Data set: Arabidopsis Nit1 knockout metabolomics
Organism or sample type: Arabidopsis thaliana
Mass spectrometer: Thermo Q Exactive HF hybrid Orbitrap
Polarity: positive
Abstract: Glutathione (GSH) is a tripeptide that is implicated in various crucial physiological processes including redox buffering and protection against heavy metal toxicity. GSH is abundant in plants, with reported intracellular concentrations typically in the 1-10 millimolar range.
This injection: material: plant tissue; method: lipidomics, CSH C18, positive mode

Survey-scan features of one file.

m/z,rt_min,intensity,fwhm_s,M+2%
704.5223,4.78,1.6e6,4,-
838.5557,4.78,1.0e6,3,-
882.6166,4.78,7.2e5,2,-
903.5644,4.79,2.0e6,4,21
214.0778,4.79,1.4e6,18,-
214.0804,4.79,1.2e6,6,-
216.0950,4.79,9.9e5,16,-
461.3634,4.79,5.3e5,3,-
200.0740,4.79,7.0e5,11,-
800.5383,4.79,6.3e5,4,-
760.5945,4.80,2.1e6,3,12
923.5164,4.80,1.8e6,3,47
236.1679,4.80,1.6e6,17,-
324.2173,4.81,3.1e6,10,-
909.5390,4.81,2.3e6,2,36
673.4816,4.81,2.0e6,4,10
887.5702,4.81,1.6e6,2,8
131.1625,4.81,1.4e6,21,-
937.5880,4.81,7.9e5,3,-
892.6080,4.81,6.7e5,3,-
478.3901,4.81,6.6e5,6,-
713.4965,4.81,6.2e5,10,-
797.5188,4.81,5.5e5,3,-
787.5338,4.82,4.3e6,3,13
695.4640,4.82,2.2e6,4,15
773.5187,4.82,1.4e6,2,21
395.3677,4.82,1.1e6,3,-
603.5353,4.82,1.0e6,3,-
436.3427,4.82,8.6e5,10,-
206.0896,4.82,7.9e5,12,-
880.5925,4.82,6.9e5,3,-
603.5017,4.82,6.3e5,3,-
188.0550,4.82,5.5e5,10,-
722.5556,4.82,1.7e6,3,-
159.0112,4.83,5.9e5,13,-
214.1057,4.83,5.4e5,4,-
905.5073,4.84,4.2e6,3,37
864.5883,4.84,2.4e6,3,21
883.5380,4.84,1.9e6,3,-
918.6233,4.84,6.7e5,4,-
724.4898,4.84,6.0e5,3,-
749.5181,4.85,1.3e6,3,8
748.6121,4.85,1.1e6,7,-
187.0619,4.85,8.3e5,11,-
745.5004,4.86,4.1e6,4,12
908.6321,4.86,1.8e6,4,-
913.5877,4.86,1.7e6,4,-
792.5561,4.86,1.7e6,4,-
192.6391,4.86,7.3e5,3,-
150.0269,4.87,1.9e6,17,-
171.1493,4.87,4.9e5,11,-
766.5384,4.88,4.4e6,3,-
613.2666,4.88,2.9e6,3,10
301.1411,4.88,1.3e6,9,-
416.3652,4.88,9.8e5,3,-
909.6353,4.88,9.4e5,4,-
368.2350,4.88,5.7e5,3,-
891.5642,4.89,2.5e6,5,23
604.4952,4.89,1.8e6,3,-
919.5595,4.89,8.8e5,9,-
869.5434,4.89,6.0e5,3,50
695.6137,4.89,5.3e5,6,-
425.8018,4.90,3.0e6,4,-
601.5196,4.90,7.7e5,5,-
350.2547,4.90,7.0e5,11,-
718.5335,4.90,6.2e5,6,-
183.3862,4.90,5.1e5,5,-
923.5183,4.90,4.9e5,2,-
863.5657,4.90,4.1e6,2,12
786.5736,4.90,4.0e6,2,11
885.5479,4.90,1.9e6,2,21
765.6188,4.90,1.4e6,3,-
366.2643,4.90,1.4e6,12,-
429.3733,4.90,1.1e6,7,-
784.5495,4.90,1.1e6,4,-
183.1353,4.90,1.1e6,6,-
791.5293,4.90,9.4e5,2,-
300.1449,4.90,9.3e5,13,-
183.1406,4.90,7.6e5,5,-
818.5683,4.90,6.8e5,3,-
209.0812,4.90,6.6e5,2,-
901.5490,4.90,6.0e5,2,-
800.6560,4.90,5.9e5,6,-
242.1210,4.90,5.6e5,12,-
924.5206,4.90,4.8e5,3,-
156.1133,4.91,9.1e5,12,-
160.0759,4.91,9.1e5,3,-
794.5914,4.91,2.9e6,2,-
747.6086,4.91,2.1e6,7,-
728.5247,4.91,1.4e6,5,-
816.6514,4.91,1.2e6,7,-
281.1653,4.91,7.4e5,11,-
977.6191,4.91,6.0e5,2,-
793.4983,4.91,4.9e5,2,-
160.0230,4.91,4.9e5,11,-
808.5942,4.92,3.1e6,3,24
808.5493,4.92,2.0e6,5,-
163.1330,4.92,1.6e6,21,-
972.6634,4.92,8.1e5,3,-
404.7784,4.93,2.1e6,4,-
775.5343,4.93,8.4e5,3,-
813.5507,4.93,7.5e5,2,-
572.5257,4.93,7.4e5,3,-
904.5685,4.93,5.9e5,4,-
214.0742,4.93,5.3e5,10,-
214.1021,4.94,1.3e6,14,-
769.5648,4.94,1.6e6,4,-
466.5355,4.94,9.0e5,2,-
563.5035,4.95,1.5e6,2,-
752.5463,4.95,1.2e6,3,-
758.2060,4.96,1.6e6,3,-
184.0736,4.97,3.5e6,4,-
190.1404,4.97,2.7e6,4,-
190.1459,4.97,1.6e6,4,-
125.0000,4.97,1.1e6,3,-
311.2584,4.98,2.3e6,4,-
759.1972,4.98,1.1e6,3,-
752.8775,4.98,8.9e5,4,-
215.0882,4.99,8.1e5,3,-
733.8306,4.99,1.6e6,2,-
233.6646,4.99,1.1e6,3,-
233.9089,4.99,5.9e5,3,-
593.5108,5.00,2.7e6,6,-
233.6576,5.00,1.5e6,3,-
263.2372,5.01,8.6e5,3,-
573.4883,5.02,4.8e6,6,-
339.2899,5.02,2.9e6,2,-
309.2428,5.02,1.6e6,2,-
937.5699,5.02,1.1e6,2,-
887.4949,5.02,1.0e6,2,-
747.6085,5.02,8.6e5,2,-
900.6327,5.02,7.3e5,2,-
719.5886,5.02,1.6e6,3,-
536.1662,5.04,2.8e6,3,30
404.7786,5.04,1.2e6,2,-
784.1854,5.04,5.7e5,2,-
753.5527,5.04,8.8e5,4,-
335.2584,5.05,4.9e6,3,-
196.3937,5.05,4.4e6,4,-
196.3995,5.05,2.8e6,3,-
192.6412,5.05,2.0e6,4,-
923.5179,5.05,1.8e6,4,-
192.6467,5.05,1.2e6,4,-
383.3677,5.05,1.1e6,3,-
192.8922,5.05,8.8e5,4,-
720.5548,5.05,8.6e5,3,-
940.5150,5.05,7.0e5,4,-
800.6555,5.05,6.0e5,3,-
192.8973,5.05,5.7e5,5,-
795.5784,5.05,5.3e5,3,-
714.5078,5.06,1.9e6,7,-
338.2776,5.06,9.8e5,3,-
159.0112,5.06,7.2e5,7,-
909.5386,5.06,3.0e6,3,32
754.5393,5.06,1.7e6,4,-
199.1448,5.06,1.4e6,5,-
692.5145,5.06,9.2e5,7,-
199.1508,5.06,9.0e5,4,-
199.3957,5.06,6.9e5,4,-
840.6130,5.06,6.6e5,3,-
258.0979,5.06,6.4e5,5,-
825.7482,5.06,5.9e5,2,-
919.5582,5.06,5.9e5,4,-
791.5067,5.06,5.7e5,3,-
779.5689,5.06,5.3e5,4,-
599.5041,5.07,2.8e6,4,26
615.2458,5.07,9.5e5,3,-
966.6212,5.07,6.9e5,5,-
925.5330,5.08,3.5e6,3,46
903.5645,5.08,2.0e6,3,22
792.5758,5.08,1.9e6,3,-
603.5352,5.08,1.4e6,3,-
156.1133,5.08,8.1e5,7,-
760.2020,5.08,6.5e5,4,-
444.4207,5.08,5.6e5,3,-
187.0577,5.08,5.5e5,4,-
324.2173,5.09,3.0e6,6,-
301.1411,5.09,7.9e5,3,-
907.5184,5.09,6.7e5,2,-
761.2023,5.09,5.2e5,3,-
824.6266,5.10,2.3e6,4,19
823.6050,5.10,1.1e6,3,-
366.2643,5.10,9.6e5,7,-
300.1450,5.10,9.2e5,7,-
436.3427,5.10,7.6e5,4,-
395.3675,5.10,7.6e5,2,-
905.5067,5.10,7.4e5,2,-
478.3895,5.10,5.8e5,2,-
350.2547,5.10,5.5e5,6,-
744.5549,5.11,3.5e6,3,-
965.6183,5.11,1.1e6,5,-
817.5231,5.11,1.1e6,4,26
738.5052,5.11,3.8e6,5,14
872.6394,5.11,1.0e6,3,-
586.4386,5.11,8.2e5,3,-
159.0305,5.12,7.3e5,4,-
214.1021,5.13,1.1e6,2,-
803.6286,5.13,9.1e5,3,-
413.8018,5.13,8.6e5,3,-
924.2701,5.13,8.3e5,3,86
700.2345,5.13,6.4e5,2,-
716.8757,5.13,6.4e5,3,-
179.1325,5.14,5.2e6,3,-
179.3782,5.14,3.4e6,3,-
554.5152,5.14,2.7e6,3,-
179.3832,5.14,2.2e6,3,-
717.4518,5.14,1.9e6,3,-
986.6775,5.14,1.2e6,2,-
179.6289,5.14,7.8e5,3,-
827.5999,5.14,5.1e5,3,-
179.6337,5.14,5.1e5,3,-
922.6433,5.15,7.1e5,4,-
196.1487,5.16,4.3e6,4,-
923.5181,5.16,4.3e6,4,35
196.3937,5.16,3.0e6,4,-
196.3995,5.16,2.0e6,4,-
184.0735,5.16,9.4e5,3,-
409.3834,5.17,5.8e5,6,-
414.3038,5.17,5.6e5,3,-
217.0889,5.18,1.1e6,60,-
233.1124,5.18,5.9e5,11,-
214.0742,5.18,5.9e5,4,-
806.5680,5.18,5.1e6,3,18
840.5874,5.18,5.0e6,2,14
619.5304,5.18,4.3e6,3,9
601.5201,5.18,1.1e6,3,-
160.0759,5.18,9.3e5,3,-
895.5227,5.18,6.5e5,3,-
784.1907,5.18,5.1e5,3,-
795.5766,5.18,4.9e5,3,-
814.5605,5.19,4.5e6,3,16
335.2585,5.19,9.4e5,3,-
764.5227,5.20,1.3e6,3,-
341.3055,5.20,8.4e5,3,-
185.6314,5.20,6.1e5,3,-
822.6101,5.20,5.1e6,3,16
556.5307,5.20,3.5e6,2,-
756.5545,5.20,1.2e6,3,-
894.6222,5.20,1.2e6,2,-
712.4924,5.20,8.5e5,3,-
643.5307,5.20,6.9e5,3,-
165.0913,5.20,5.4e5,2,-
778.5953,5.20,5.2e5,3,-
827.5647,5.21,1.8e6,2,-
432.3894,5.21,1.0e6,5,-
986.6791,5.21,9.4e5,5,30
392.7787,5.21,8.4e5,4,-
801.5492,5.21,6.7e5,2,-
478.3897,5.21,5.2e5,3,-
991.6348,5.22,5.1e5,2,-
919.5588,5.23,4.5e6,5,22
749.5341,5.25,2.7e6,6,-
226.8766,5.25,2.3e6,6,-
227.1272,5.25,1.8e6,6,-
226.8838,5.25,1.4e6,6,-
836.6378,5.25,1.3e6,3,-
227.1344,5.25,1.1e6,6,-
551.4256,5.25,5.0e5,4,-
994.6289,5.25,1.2e6,5,43
794.5938,5.25,5.3e5,2,-
906.5161,5.26,3.2e6,4,-
141.0006,5.28,4.2e6,48,-
826.5961,5.28,1.4e6,5,-
214.1016,5.28,1.3e6,10,-
216.0950,5.28,9.5e5,16,-
160.0229,5.28,5.8e5,4,-
771.5161,5.29,2.8e6,3,-
953.6160,5.30,4.2e6,3,23
948.6622,5.30,2.9e6,3,21
484.4519,5.30,9.8e5,3,-
690.5083,5.30,4.4e6,4,-
704.5234,5.30,4.3e6,2,8
714.5075,5.30,2.1e6,5,-
695.4642,5.30,2.1e6,2,-
575.5046,5.30,2.0e6,2,-
814.5600,5.30,1.5e6,3,-
673.4819,5.30,1.3e6,2,-
712.4932,5.30,1.3e6,5,-
688.4919,5.30,1.2e6,7,-
765.6186,5.30,1.1e6,5,-
697.4812,5.30,1.1e6,2,-
794.5692,5.30,1.0e6,3,-
921.5027,5.30,1.0e6,3,43
699.4975,5.30,9.2e5,3,-
747.6091,5.30,7.2e5,2,-
671.4661,5.30,6.3e5,2,-
603.5347,5.30,6.2e5,2,-
744.6014,5.30,5.9e5,2,-
719.4629,5.30,5.8e5,3,-
721.4794,5.30,5.5e5,3,-
160.0758,5.30,5.5e5,3,-
693.4472,5.30,5.5e5,2,-
788.5456,5.30,5.4e5,4,-
193.1430,5.30,5.3e5,3,-
413.2669,5.30,4.9e5,8,-
580.4940,5.31,1.6e6,3,-
206.0896,5.31,1.1e6,17,-
601.5193,5.32,1.4e6,3,-
800.6556,5.32,1.0e6,9,-
200.0740,5.32,6.5e5,15,-
792.5625,5.32,5.4e5,5,-
171.1494,5.32,5.2e5,12,-
889.5123,5.33,4.9e6,3,37
324.2174,5.33,3.7e6,10,-
905.5804,5.33,3.6e6,3,-
680.5991,5.33,3.5e6,4,11
751.5339,5.33,3.0e6,6,-
887.5674,5.33,2.8e6,3,21
758.5700,5.33,2.8e6,5,-
756.5542,5.33,2.7e6,4,-
606.5099,5.33,2.7e6,4,-
746.5759,5.33,2.6e6,4,10
185.6314,5.33,2.0e6,3,-
185.6367,5.33,1.3e6,3,-
888.6328,5.33,1.3e6,2,-
745.5936,5.33,9.8e5,9,-
185.8821,5.33,9.1e5,3,-
769.4886,5.33,6.7e5,6,-
852.6117,5.33,6.3e5,3,-
611.4650,5.33,6.0e5,3,-
185.8874,5.33,5.9e5,3,-
689.4963,5.33,5.7e5,8,-
866.5886,5.33,5.5e5,3,-
247.1669,5.33,5.5e5,13,-
583.4162,5.33,5.3e5,7,-
993.6329,5.33,4.9e5,2,-
187.0619,5.33,8.3e5,15,-
820.5836,5.33,5.7e5,3,-
816.6495,5.33,5.2e5,10,-
605.5157,5.33,4.9e5,4,-
789.5503,5.34,4.4e6,3,13
187.0578,5.34,5.3e5,15,-
786.6013,5.35,3.9e6,4,-
812.5807,5.35,1.1e6,4,-
156.1134,5.35,9.6e5,19,-
325.2209,5.35,7.3e5,10,-
281.1654,5.35,7.0e5,17,-
692.5217,5.35,6.8e5,9,-
786.5043,5.35,5.1e5,3,-
214.0743,5.35,5.0e5,6,-
445.3683,5.36,2.2e6,5,4
406.7942,5.36,1.3e6,4,-
236.1679,5.37,1.7e6,24,-
436.3426,5.37,8.8e5,9,-
478.3898,5.37,7.1e5,6,-
209.0811,5.37,5.1e5,5,-
301.1412,5.38,2.0e6,8,-
484.4521,5.38,1.5e6,3,-
551.5045,5.38,1.5e6,3,-
801.6604,5.38,5.3e5,3,-
611.5561,5.39,4.5e6,4,13
815.5659,5.39,1.6e6,4,15
423.3990,5.39,1.1e6,3,-
567.4207,5.39,1.0e6,4,-
692.6367,5.39,8.0e5,4,-
512.4836,5.39,6.5e5,3,-
903.5647,5.39,6.3e5,5,-
693.6393,5.39,5.9e5,3,-
810.6094,5.40,2.1e6,4,-
522.5981,5.40,1.9e6,3,10
664.6038,5.40,1.2e6,3,16
669.5594,5.40,9.0e5,3,-
740.5488,5.40,7.8e5,3,-
660.5586,5.41,2.4e6,3,14
538.5202,5.41,9.8e5,3,-
923.5192,5.41,7.1e5,3,39
659.5369,5.41,6.1e5,3,-
629.5668,5.41,2.8e6,3,12
615.4993,5.41,1.4e6,3,-
788.6260,5.42,4.4e6,3,13
773.5316,5.43,1.5e6,4,16
626.5726,5.43,7.8e5,3,-
772.0768,5.43,5.3e5,2,-
932.5647,5.43,5.0e5,2,-
764.5984,5.43,1.9e6,4,-
931.5646,5.43,5.3e5,6,-
190.1486,5.45,3.9e6,4,-
190.3937,5.45,2.5e6,4,-
190.3993,5.45,1.7e6,4,-
489.3946,5.45,7.2e5,3,-
190.6445,5.45,6.3e5,4,-
760.9724,5.45,5.2e5,3,-
311.2585,5.46,5.0e6,3,-
593.5148,5.46,4.8e6,3,20
577.5201,5.46,2.2e6,3,-
814.6420,5.46,1.8e6,3,-
193.1450,5.46,1.3e6,3,-
184.0736,5.46,1.1e6,2,-
193.1506,5.46,8.5e5,3,-
800.6256,5.46,4.2e6,4,12
263.2374,5.46,8.0e5,2,-
755.5683,5.46,7.7e5,2,-
193.3958,5.46,7.1e5,2,-
610.5419,5.46,6.5e5,2,-
784.5839,5.46,5.3e5,5,-
193.4012,5.46,4.9e5,2,-
214.1021,5.48,1.3e6,24,-
793.5227,5.48,7.6e5,4,-
512.4834,5.49,1.8e6,4,-
756.5543,5.49,1.2e6,4,-
